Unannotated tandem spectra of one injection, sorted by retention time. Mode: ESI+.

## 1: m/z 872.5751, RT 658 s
872.5765   100
870.0997   4
707.4582   3
703.5866   2
649.4161   4
591.3666   3
533.3313   3
475.2911   2
417.2467   3
87.0438   2

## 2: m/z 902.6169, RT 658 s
902.6219   100
853.5840   3
737.5014   3
680.4576   3
563.3876   3
505.3361   3
186.1261   3
157.1244   2
157.1026   3
115.0772   2

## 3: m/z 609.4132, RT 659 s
609.4116   100
496.3458   3
447.2894   3
389.2468   3

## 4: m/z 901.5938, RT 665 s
901.6014   100
899.6177   4
899.1255   5
765.4980   3
707.4634   4
649.4156   7
533.3355   2
475.2940   3
203.1315   2
200.1228   5

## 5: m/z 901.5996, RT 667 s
901.5961   100
899.6217   2
765.4936   2
649.4145   3
591.3765   2
533.3313   3
475.2916   4
417.2514   3
200.1191   4
87.0452   3

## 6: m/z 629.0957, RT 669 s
629.5463   6
629.4305   65
629.0933   100
628.7610   92
628.4237   4
628.0786   10

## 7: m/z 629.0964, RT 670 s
629.0958   100
505.3367   3
447.2983   6
438.2850   2
409.2779   3
380.2492   3
351.2206   3

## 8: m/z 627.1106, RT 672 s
625.3953   7
625.0295   13
624.3754   13
624.0317   100
623.0339   14
542.0137   15
389.2523   7
351.2234   11
313.2051   7
117.0899   7

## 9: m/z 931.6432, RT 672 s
931.6393   100
929.1763   4
737.4957   3
447.2925   5
186.1236   4

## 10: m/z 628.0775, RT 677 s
628.0737   100
625.3984   9
625.3154   8
625.0383   25
613.0763   7
612.7404   8
563.3770   9
438.2821   7
389.2506   9

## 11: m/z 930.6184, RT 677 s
930.6187   100
928.6583   2
928.1492   2
881.5846   2
707.4608   3
591.3643   2
533.3383   2
475.2845   2
417.2458   3
359.2094   2

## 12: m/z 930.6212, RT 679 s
930.6182   100
928.6519   3
823.5355   3
765.4867   4
649.4158   4
591.3752   3
533.3185   3
417.2407   2
203.1296   2
157.1222   3

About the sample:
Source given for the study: food metagenome
Acquired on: maXis
Sample: extract: ethanol; material: food and beverage; method: C18 RP-UHPLC, Bruker maXis Impact Q-TOF, positive mode LC-MS/MS
Data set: Global Foodomics dataset 3500
